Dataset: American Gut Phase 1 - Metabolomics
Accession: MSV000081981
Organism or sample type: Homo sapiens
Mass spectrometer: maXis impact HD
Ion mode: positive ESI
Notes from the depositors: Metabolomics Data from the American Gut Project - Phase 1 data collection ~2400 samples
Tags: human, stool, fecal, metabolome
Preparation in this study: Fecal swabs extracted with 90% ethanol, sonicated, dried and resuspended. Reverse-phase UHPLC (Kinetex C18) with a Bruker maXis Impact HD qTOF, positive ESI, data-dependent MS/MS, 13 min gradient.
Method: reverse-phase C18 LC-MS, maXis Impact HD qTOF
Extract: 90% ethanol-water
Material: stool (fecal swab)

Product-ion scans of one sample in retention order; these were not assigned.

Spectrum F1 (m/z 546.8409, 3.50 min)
m/e I
89.0590 100
102.0665 12
124.0786 14
131.0696 16
133.0855 92
166.0896 15
177.1108 51
188.1040 12
199.1228 13
210.1166 25
221.1369 32
232.1274 12
243.1533 13
545.2899 31

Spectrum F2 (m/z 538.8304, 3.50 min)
m/e I
87.0422 12
89.0589 56
102.0668 11
124.0796 12
133.0853 100
134.0888 5
146.0894 5
155.0985 24
168.1070 6
177.1109 47
199.1215 22
221.1401 23
243.1557 11
265.1636 8

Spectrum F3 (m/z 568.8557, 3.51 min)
m/e I
89.0584 76
133.0846 100
134.0876 12
166.0904 19
177.1113 53
188.1018 14
199.1239 16
210.1171 18
221.1393 21
232.1295 12
243.1520 12
265.1631 12
567.3009 50
568.8507 10

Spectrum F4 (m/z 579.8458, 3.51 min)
m/e I
89.0579 82
133.0847 83
166.0906 29
177.1118 43
193.0516 23
210.1146 13
221.1380 18
232.1297 32
254.1455 24
571.3351 53
571.8370 45
572.8439 13
577.8695 32
579.8455 100

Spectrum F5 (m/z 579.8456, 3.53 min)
m/e I
89.0578 69
133.0852 100
177.1105 42
188.1025 20
221.1383 25
254.1406 23
276.1568 16
568.8654 23
569.3542 23
571.3317 70
571.8344 54
577.3696 21
577.8701 17
579.8478 92

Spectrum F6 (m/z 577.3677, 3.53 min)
m/e I
89.0580 91
133.0854 100
177.1121 36
188.1043 22
221.1358 29
243.1508 21
265.1608 21
276.1553 21
568.8533 41
569.3549 30
571.3325 56
571.8382 39
575.8190 23
577.3708 53

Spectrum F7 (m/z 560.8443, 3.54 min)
m/e I
87.0425 17
89.0589 66
102.0679 14
107.0683 8
124.0798 16
131.0690 8
133.0847 100
155.0973 13
168.1094 8
177.1115 37
193.0463 7
199.1249 29
221.1395 40
287.1780 9

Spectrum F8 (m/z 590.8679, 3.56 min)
m/e I
87.0425 15
89.0586 100
131.0692 7
133.0850 77
155.0961 9
166.0896 12
177.1114 38
188.1030 11
199.1252 12
210.1168 9
221.1367 28
254.1404 8
589.3137 43
590.8662 11

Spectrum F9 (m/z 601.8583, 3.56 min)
m/e I
89.0587 37
133.0854 59
166.0898 9
177.1124 25
210.1142 10
221.1376 11
254.1430 13
590.8723 21
591.3719 16
593.3467 51
593.8488 24
599.3799 24
599.8851 15
601.8596 100

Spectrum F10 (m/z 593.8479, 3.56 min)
m/e I
89.0593 76
133.0851 100
166.0900 14
175.0976 8
177.1113 56
188.1012 17
210.1175 18
221.1394 20
243.1514 16
254.1357 7
276.1571 7
590.8727 11
591.3649 8
593.8510 10

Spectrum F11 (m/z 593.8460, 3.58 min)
m/e I
87.0428 31
89.0581 100
133.0853 81
134.0903 19
166.0889 15
177.1109 52
188.1033 17
199.1276 29
210.1167 18
221.1375 39
232.1252 16
265.1629 12
276.1574 21
353.2131 13

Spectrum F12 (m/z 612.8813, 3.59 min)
m/e I
89.0585 100
133.0848 79
166.0895 17
177.1117 63
188.1029 14
199.1215 11
210.1152 17
221.1395 32
232.1318 15
243.1517 12
254.1413 14
265.1659 12
611.3290 43
612.8784 13

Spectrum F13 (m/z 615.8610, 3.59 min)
m/e I
87.0425 19
89.0584 88
117.0897 10
124.0799 10
133.0844 100
144.0737 13
166.0888 17
177.1107 59
188.1023 18
210.1151 21
221.1385 21
276.1556 12
320.1789 10
612.8759 13

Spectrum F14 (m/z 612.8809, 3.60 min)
m/e I
80.0541 13
87.0431 13
89.0585 100
103.0374 16
124.0805 11
131.0738 11
133.0851 96
175.0947 11
177.1120 62
199.1266 12
210.1164 17
221.1399 34
265.1638 11
611.3265 39

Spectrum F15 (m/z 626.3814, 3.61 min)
m/e I
87.0415 7
89.0586 47
133.0849 64
155.0984 13
177.1111 52
199.1243 17
221.1382 32
243.1498 15
265.1661 10
615.3553 9
623.0312 100
623.8716 18
624.0348 24
624.3757 13

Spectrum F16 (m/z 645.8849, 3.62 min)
m/e I
89.0586 43
133.0852 53
144.0741 8
166.0888 10
177.1110 29
221.1391 10
254.1422 11
634.8948 28
635.3925 19
637.3684 28
637.8831 18
643.4101 30
643.9120 29
645.8858 100

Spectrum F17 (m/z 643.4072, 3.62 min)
m/e I
89.0579 98
133.0848 100
144.0749 29
166.0894 13
177.1111 33
188.1063 14
221.1374 27
298.1653 15
509.1473 15
634.8893 16
635.3905 38
635.8933 18
637.3738 48
643.4101 79

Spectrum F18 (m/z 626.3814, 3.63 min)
m/e I
89.0589 27
131.0694 4
133.0847 35
155.0984 6
177.1103 20
199.1251 9
221.1378 13
243.1489 6
265.1628 6
309.1946 4
615.3486 4
622.0244 5
623.0328 100
624.0344 25

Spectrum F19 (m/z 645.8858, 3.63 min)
m/e I
89.0581 81
133.0844 92
177.1114 37
188.1018 23
221.1384 39
265.1651 17
276.1598 20
634.8985 28
637.3668 30
638.3858 25
643.4130 34
643.9087 43
644.0143 18
645.8853 100

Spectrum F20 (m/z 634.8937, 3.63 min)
m/e I
89.0580 100
124.0805 18
133.0850 77
175.0954 14
177.1114 63
188.1007 15
221.1369 26
232.1288 16
243.1535 13
254.1444 16
276.1534 18
631.8638 14
633.3383 31
634.8875 25

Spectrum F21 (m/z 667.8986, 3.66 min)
m/e I
89.0583 97
133.0840 84
144.0739 16
177.1116 47
188.1028 17
221.1372 16
265.1663 15
656.9102 34
659.3900 35
659.8824 22
660.3897 17
665.4146 44
665.9203 26
667.8979 100

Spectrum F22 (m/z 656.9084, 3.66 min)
m/e I
87.0420 26
89.0581 100
103.0366 11
124.0790 12
133.0833 67
177.1100 33
210.1185 19
221.1372 22
232.1233 10
243.1512 14
265.1656 24
298.1620 11
655.3533 52
656.9062 29

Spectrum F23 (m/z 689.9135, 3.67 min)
m/e I
89.0581 39
133.0847 42
144.0769 16
166.0874 12
177.1101 32
221.1402 15
254.1430 12
678.9189 18
679.4235 25
681.4001 30
681.9019 28
687.4327 60
687.9349 23
689.9138 100

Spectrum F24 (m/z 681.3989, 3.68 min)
m/e I
87.0411 24
89.0591 72
117.0890 23
133.0843 100
166.0880 13
177.1115 91
210.1091 13
221.1382 28
254.1408 18
265.1638 20
276.1587 18
371.2316 11
678.9134 14
679.4188 27

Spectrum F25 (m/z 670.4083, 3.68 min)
m/e I
87.0424 26
89.0588 91
102.0663 16
133.0848 100
166.0860 11
177.1131 68
199.1255 33
221.1379 36
243.1524 16
265.1649 34
659.3803 16
667.9002 25
668.3986 22
668.9001 19

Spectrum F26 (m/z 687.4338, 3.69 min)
m/e I
87.0418 14
89.0591 62
102.0671 14
133.0849 100
177.1142 38
195.0879 15
210.1196 17
221.1259 15
227.1547 13
232.1304 13
678.9161 12
681.3901 16
681.8951 21
687.4370 39

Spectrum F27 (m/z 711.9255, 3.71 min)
m/e I
80.0547 11
89.0576 50
124.0774 9
133.0856 21
177.1104 15
193.0437 12
700.9301 19
701.4537 15
703.4142 20
703.9162 24
709.4437 65
709.6503 9
709.9526 54
711.9226 100

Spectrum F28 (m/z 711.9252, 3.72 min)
m/e I
87.0419 29
89.0596 98
124.0796 17
133.0847 98
177.1088 50
199.1263 21
221.1381 30
243.1505 26
700.9202 37
701.9303 21
704.4077 17
709.4476 62
709.9510 35
711.9248 100

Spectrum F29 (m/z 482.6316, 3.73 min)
m/e I
80.0533 13
89.0582 71
102.0674 15
124.0798 26
133.0852 100
144.0766 28
146.0954 14
155.0977 15
164.1065 11
177.1111 41
199.1252 18
215.1279 17
221.1369 23
232.1329 15

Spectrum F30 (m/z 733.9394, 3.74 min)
m/e I
89.0576 41
133.0854 37
134.0872 11
166.0908 10
177.1112 18
199.1206 14
221.1384 25
266.0262 13
722.9627 13
723.4485 17
725.9320 15
731.4645 52
731.9678 37
733.9375 100

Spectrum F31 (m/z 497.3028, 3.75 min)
m/e I
89.0583 100
124.0803 23
133.0858 97
144.0747 23
146.0932 27
155.0971 15
166.0899 25
177.1113 77
188.1016 16
199.1218 22
210.1161 17
215.1272 67
221.1367 21
479.2897 27

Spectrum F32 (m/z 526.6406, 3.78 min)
m/e I
89.0582 86
133.0846 100
144.0746 23
166.0888 23
177.1103 91
188.1049 39
210.1177 32
215.1263 41
221.1422 38
232.1307 34
235.7925 21
254.1406 42
276.1565 29
519.3163 19

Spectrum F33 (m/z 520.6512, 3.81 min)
m/e I
80.0540 14
87.0432 21
89.0581 81
102.0677 14
124.0797 20
133.0849 100
146.0931 14
155.0983 27
168.1050 14
177.1110 62
199.1255 19
221.1385 28
239.1470 8
243.1537 7

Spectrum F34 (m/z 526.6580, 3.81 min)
m/e I
89.0585 100
102.0671 38
124.0790 24
133.0847 94
146.0919 18
155.0979 35
166.0902 33
177.1107 50
199.1252 21
210.1122 16
215.1261 25
221.1384 38
232.1286 19
254.1412 17

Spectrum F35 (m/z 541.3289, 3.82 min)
m/e I
89.0584 94
124.0792 26
133.0856 100
144.0772 30
146.0931 24
155.0994 21
166.0898 24
177.1119 44
188.1036 34
199.1232 20
215.1269 65
221.1347 25
243.1480 21
523.3105 17

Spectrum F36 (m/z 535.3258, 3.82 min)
m/e I
80.0552 17
87.0428 18
89.0583 90
102.0675 17
133.0849 100
146.0934 24
155.0995 32
175.0937 12
177.1104 71
188.1033 12
199.1245 28
210.1180 11
221.1372 26
533.2604 17

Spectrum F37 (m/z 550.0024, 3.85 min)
m/e I
87.0415 21
89.0585 70
102.0671 18
124.0786 25
133.0841 100
144.0734 11
146.0953 11
155.0979 44
164.1044 12
175.0934 12
177.1123 65
188.0981 11
199.1239 30
221.1403 29

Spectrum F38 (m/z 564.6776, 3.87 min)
m/e I
80.0534 32
87.0423 17
89.0585 100
102.0668 20
117.0880 9
124.0776 19
133.0847 95
146.0941 10
155.0986 31
168.1055 10
177.1112 80
188.1003 13
199.1267 28
210.1144 9

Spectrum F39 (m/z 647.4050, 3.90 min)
m/e I
89.0580 14
133.0847 13
197.1155 9
215.1275 100
216.1310 13
241.1420 4
259.1535 19
303.1804 14
304.1879 3
347.2052 9
611.3596 11
629.3748 20
630.3760 9
647.4080 44

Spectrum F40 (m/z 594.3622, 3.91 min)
m/e I
80.0550 17
87.0426 12
89.0580 100
102.0668 16
124.0793 31
133.0851 87
144.0748 17
155.0981 36
175.0904 14
177.1097 52
188.1021 12
199.1223 25
221.1394 29
265.1620 20

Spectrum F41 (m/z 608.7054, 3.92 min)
m/e I
87.0427 13
89.0581 95
102.0665 28
133.0850 100
146.0945 16
155.0996 33
175.0953 15
177.1119 43
180.1002 14
199.1248 43
221.1394 31
276.1573 14
303.1716 23
605.3735 16

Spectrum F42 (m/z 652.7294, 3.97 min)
m/e I
80.0549 16
87.0434 16
89.0581 83
90.0650 16
102.0680 14
117.0921 12
133.0832 100
166.0876 20
177.1084 43
199.1223 25
219.1167 15
221.1363 32
243.1524 26
265.1638 32

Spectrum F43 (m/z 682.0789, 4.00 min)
m/e I
89.0582 71
117.0902 22
133.0861 70
144.0748 26
177.0844 17
177.1116 100
199.1284 24
221.1329 16
242.1528 18
243.1514 24
276.1582 17
315.2031 15
493.8259 15
677.2722 15

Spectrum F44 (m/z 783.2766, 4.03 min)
m/e I
270.0823 12
282.0853 10
303.1050 10
328.0791 26
329.0885 16
330.0953 83
331.0884 11
442.0411 9
453.1690 15
592.3552 9
662.2329 28
735.2657 9
753.2648 20
783.2753 100

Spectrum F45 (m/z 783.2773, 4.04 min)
m/e I
81.0323 14
230.0824 8
305.1180 7
328.0788 22
330.0914 45
331.0995 16
358.0879 14
454.1572 8
659.2145 11
660.1957 8
662.2137 14
753.2700 9
763.3005 8
783.2743 100

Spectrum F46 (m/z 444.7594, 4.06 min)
m/e I
128.0702 5
150.0291 5
156.1006 6
193.0476 6
197.1162 6
215.1256 7
271.2018 15
273.2195 9
426.2979 7
427.2510 6
428.3145 100
429.3216 24
430.3347 10
444.7607 5

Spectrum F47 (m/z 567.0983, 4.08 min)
m/e I
80.0540 41
89.0588 47
115.0742 16
124.0807 27
133.0838 100
144.0734 25
166.0855 18
177.1114 85
190.1210 16
199.1259 53
232.1310 16
265.1638 19
547.3182 18
565.3152 26

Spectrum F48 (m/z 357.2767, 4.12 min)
m/e I
81.0686 11
95.0852 15
109.0994 10
123.1177 11
131.0832 10
133.0997 10
147.1138 10
159.1160 9
187.1507 9
195.1365 10
201.1598 12
247.1705 17
355.2649 14
357.2749 100

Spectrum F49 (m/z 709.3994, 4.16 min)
m/e I
79.0528 9
80.0567 14
129.0863 8
171.1147 13
177.1030 10
243.1603 10
261.0002 10
327.1917 8
424.1924 8
542.7950 8
574.8314 8
583.1684 8
691.8500 10
709.4048 100

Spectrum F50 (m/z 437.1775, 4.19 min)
m/e I
99.9832 7
175.1115 23
188.1058 7
203.0420 7
227.2001 9
235.0935 7
235.1313 21
243.1540 10
251.0904 6
317.1325 6
377.1586 32
395.2515 11
419.2820 6
437.1806 100

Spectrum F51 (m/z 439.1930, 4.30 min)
m/e I
131.0727 10
151.1153 10
185.1162 12
199.1322 17
204.0696 9
224.0990 10
226.9661 9
237.1069 9
239.1549 18
259.1264 10
361.8785 11
379.1786 23
437.1827 14
439.1897 100

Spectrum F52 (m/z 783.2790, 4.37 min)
m/e I
166.0841 6
228.0655 6
303.1057 19
312.0890 9
328.0801 15
329.0831 8
330.0964 64
331.1063 9
357.2760 8
453.1667 11
660.2061 9
661.2046 10
781.2913 7
783.2719 100

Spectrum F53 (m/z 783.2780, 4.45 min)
m/e I
221.0786 9
289.1666 6
303.1154 11
328.0768 20
329.0901 9
330.0557 6
330.0956 67
331.1042 14
357.2772 6
358.0871 7
640.1837 16
659.2076 11
660.2135 9
783.2784 100

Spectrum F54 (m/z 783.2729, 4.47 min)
m/e I
117.0704 10
133.0877 12
270.0732 13
303.1182 14
307.0843 11
328.0816 57
329.0905 19
330.0971 100
331.1003 16
453.1664 19
586.1655 12
661.1892 10
781.2411 10
783.2806 100

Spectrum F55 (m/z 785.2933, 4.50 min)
m/e I
174.0859 15
232.1244 14
286.1067 18
288.0826 16
330.0983 100
331.1053 19
357.2771 14
453.1671 19
630.2039 14
642.2137 19
660.2104 90
661.2087 34
783.2762 63
785.2960 95

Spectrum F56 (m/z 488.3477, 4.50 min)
m/e I
122.0948 9
161.0939 8
161.1309 24
164.1026 8
271.2046 30
381.2844 15
410.3055 49
411.3135 12
426.2996 11
428.3162 100
429.3224 29
430.3209 13
470.3298 15
486.3243 17

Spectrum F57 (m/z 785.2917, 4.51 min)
m/e I
133.0840 12
156.9840 10
271.0795 15
304.1179 13
328.0797 25
330.0918 51
367.8603 10
660.2117 67
660.4965 12
661.2121 26
662.2191 10
783.2878 36
783.4937 11
785.2968 100

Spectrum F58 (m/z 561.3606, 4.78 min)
m/e I
77.0367 7
91.0510 9
119.0781 7
135.0417 9
273.1486 8
280.0268 9
393.9503 8
425.2197 12
485.5422 9
516.0405 10
532.6786 9
558.4343 11
559.3378 8
561.3600 100

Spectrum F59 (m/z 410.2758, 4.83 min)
m/e I
145.0670 33
147.0790 81
159.0815 74
171.1363 44
173.0933 100
185.0905 45
201.1364 32
211.1067 43
223.1606 49
346.6667 36
391.2645 41
392.2680 33
408.2708 33
410.2703 99

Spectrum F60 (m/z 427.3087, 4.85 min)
m/e I
171.1373 100
172.1397 12
173.1422 2
409.2786 15
410.2892 5

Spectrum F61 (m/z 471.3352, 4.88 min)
m/e I
89.0580 3
133.0845 4
171.1371 100
172.1408 13
453.3068 17
454.3094 5
469.2052 3
471.3380 5

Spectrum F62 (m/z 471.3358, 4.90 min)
m/e I
89.0589 3
133.0844 3
171.1368 100
172.1396 9
453.3047 18
454.3091 6
471.3372 4

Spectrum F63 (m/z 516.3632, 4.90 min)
m/e I
89.0589 4
133.0848 6
171.1371 100
172.1405 11
177.1126 3
497.3314 24
498.3362 5
514.3589 26
516.3636 2

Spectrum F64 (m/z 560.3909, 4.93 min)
m/e I
89.0584 4
133.0844 6
171.1372 100
172.1401 9
177.1107 2
303.2145 2
541.3585 21
542.3615 5
558.3859 38
560.3903 2

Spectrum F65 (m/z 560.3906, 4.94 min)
m/e I
89.0587 6
133.0845 5
171.1371 100
172.1404 11
541.3577 20
542.3633 5
558.3845 42
560.3916 3

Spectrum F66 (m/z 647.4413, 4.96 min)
m/e I
89.0591 7
133.0845 8
171.1372 100
172.1407 8
177.1085 2
629.4117 17
630.4150 6
647.4404 28

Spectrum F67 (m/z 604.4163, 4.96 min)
m/e I
89.0582 7
133.0834 5
171.1371 100
172.1402 12
177.1127 3
463.2491 2
585.3834 18
586.3858 5
602.4112 57
604.4177 4

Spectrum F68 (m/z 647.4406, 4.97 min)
m/e I
89.0582 5
133.0849 7
171.1371 100
172.1407 9
177.1114 2
629.4106 10
630.4125 3
647.4413 19

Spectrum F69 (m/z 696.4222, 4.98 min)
m/e I
171.1371 2
551.3066 4
552.3080 2
696.4221 100

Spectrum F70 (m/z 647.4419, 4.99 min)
m/e I
89.0584 3
133.0857 10
171.1373 100
172.1393 13
177.1122 2
215.1635 2
259.1890 2
303.2124 2
507.2744 3
629.4105 17
630.4077 6
645.4165 2
647.4442 22

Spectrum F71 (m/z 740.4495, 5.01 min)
m/e I
171.1355 2
172.1428 4
386.6797 2
595.3350 2
736.5163 3
737.4977 2
738.5234 2
740.4486 100

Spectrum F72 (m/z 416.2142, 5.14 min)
m/e I
119.0848 100
120.0871 12
129.0566 3
135.0789 15
157.1004 3
281.1344 3
381.3201 4
414.3238 3
416.2166 2

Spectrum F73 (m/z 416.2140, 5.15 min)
m/e I
111.0430 4
119.0843 100
120.0880 15
129.0538 5
133.0624 2
135.0790 16
136.0805 3
147.0636 4
281.1353 3

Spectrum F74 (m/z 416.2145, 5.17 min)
m/e I
83.0471 5
107.0848 5
119.0842 100
120.0887 15
122.1032 2
129.0521 3
133.0626 5
135.0804 13
136.0849 2
281.1344 4
337.1809 2

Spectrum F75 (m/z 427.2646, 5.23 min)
m/e I
95.0857 3
173.0185 5
211.2016 4
216.0635 12
229.2077 3
247.1680 2
254.2482 12
255.2521 3
285.2421 100
286.2469 18
365.2081 9
408.2509 15
409.2568 5
425.2779 3

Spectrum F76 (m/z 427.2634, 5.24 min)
m/e I
155.0070 3
216.0609 6
254.2452 9
285.2421 100
286.2431 24
365.2063 9
408.2487 12
409.2548 7

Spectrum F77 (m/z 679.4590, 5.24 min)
m/e I
131.0782 3
141.0859 2
160.0588 2
168.1942 1
175.1417 1
189.1677 1
199.1460 2
227.1276 1
259.1764 2
335.1693 2
437.1837 1
548.6455 1
613.1648 1
679.4608 100

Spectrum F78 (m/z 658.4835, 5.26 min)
m/e I
101.1031 13
117.0906 82
133.0859 14
159.1049 13
175.1337 100
185.1559 19
233.1743 34
291.2117 19
309.1962 12
349.2592 20
475.2583 13
655.3495 16
655.3854 16
656.3344 18

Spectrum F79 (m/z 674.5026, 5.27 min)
m/e I
102.0717 13
117.0894 27
131.0712 16
175.1295 15
177.0525 12
177.1094 16
233.1745 22
328.1389 13
329.8779 14
357.1462 17
585.5503 17
612.7210 13
657.4755 16
674.5115 100

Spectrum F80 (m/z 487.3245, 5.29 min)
m/e I
83.0555 11
119.0834 15
135.1136 13
175.1435 14
187.1462 15
215.1861 19
312.2687 13
413.2539 15
421.1226 12
425.2824 11
426.1454 29
444.1493 24
484.2730 11
487.3241 100

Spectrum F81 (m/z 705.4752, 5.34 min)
m/e I
161.1331 7
187.1496 6
189.1598 5
215.1810 10
247.1669 11
321.2568 4
339.2707 7
357.1496 5
357.2770 100
358.2817 15
371.1639 7
375.2862 13
390.0024 5
523.2800 5

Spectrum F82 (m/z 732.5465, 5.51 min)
m/e I
87.0438 37
89.0626 17
117.0917 39
131.0677 30
133.0824 41
141.0687 38
215.1381 21
255.1713 19
273.2228 20
403.1660 18
407.2038 19
729.3286 21
730.3934 19
732.5511 100

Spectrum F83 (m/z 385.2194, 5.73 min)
m/e I
77.0072 2
91.0505 1
93.0723 2
99.9661 2
204.0787 2
269.2138 2
294.8458 2
327.1874 2
341.2247 3
357.1853 4
360.2256 2
367.3286 2
383.3350 2
385.2190 100

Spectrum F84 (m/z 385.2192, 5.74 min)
m/e I
99.0790 1
136.0342 1
145.0991 1
188.0295 1
191.8698 1
221.1336 1
233.8324 1
240.2739 1
261.2160 1
304.2654 1
360.2260 1
366.1519 1
383.2660 1
385.2197 100

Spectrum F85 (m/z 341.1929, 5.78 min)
m/e I
86.0901 3
135.1107 3
159.1483 7
183.1778 3
221.1857 3
225.1053 3
233.2132 4
268.2570 3
279.1870 4
313.1696 5
323.2232 3
339.2310 9
339.2963 4
341.1915 100

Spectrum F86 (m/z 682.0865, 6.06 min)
m/e I
89.0584 86
121.0634 35
124.0813 29
133.0848 87
177.1076 38
199.1231 25
210.1142 27
674.4089 21
676.4112 41
679.4170 36
679.4413 42
680.0977 41
680.4287 50
682.0883 100

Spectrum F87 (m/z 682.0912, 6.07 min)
m/e I
89.0592 71
133.0851 71
155.1013 18
166.0890 19
177.1110 38
221.1400 20
232.1273 18
287.1443 19
291.2355 29
407.2052 20
679.4015 23
680.1000 37
680.4370 55
682.0869 100

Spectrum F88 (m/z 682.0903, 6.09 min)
m/e I
87.0435 25
89.0585 86
133.0849 85
144.0752 19
177.1111 58
188.1048 18
247.2052 30
291.2292 26
451.2227 16
674.4224 24
676.0803 16
680.0984 57
680.4326 60
682.0828 100

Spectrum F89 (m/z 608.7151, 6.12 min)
m/e I
85.1001 30
89.0585 72
121.0634 22
124.0794 20
133.0854 100
177.1109 63
210.1167 24
221.1369 31
247.2046 19
291.2288 22
603.0281 22
606.7212 28
607.0571 24
608.7072 69

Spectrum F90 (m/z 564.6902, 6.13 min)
m/e I
85.1003 37
87.0428 21
89.0585 87
121.0633 34
133.0857 100
155.0988 26
165.0918 25
177.1117 68
188.1010 31
199.1242 21
210.1164 21
221.1375 32
247.2039 18
451.2279 24

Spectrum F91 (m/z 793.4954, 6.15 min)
m/e I
89.0582 28
124.0806 7
133.0849 51
177.1112 26
221.1360 9
227.2000 100
228.2026 16
247.2045 13
265.1664 7
291.2300 15
790.0323 7
790.5514 56
790.9995 92
791.5021 82
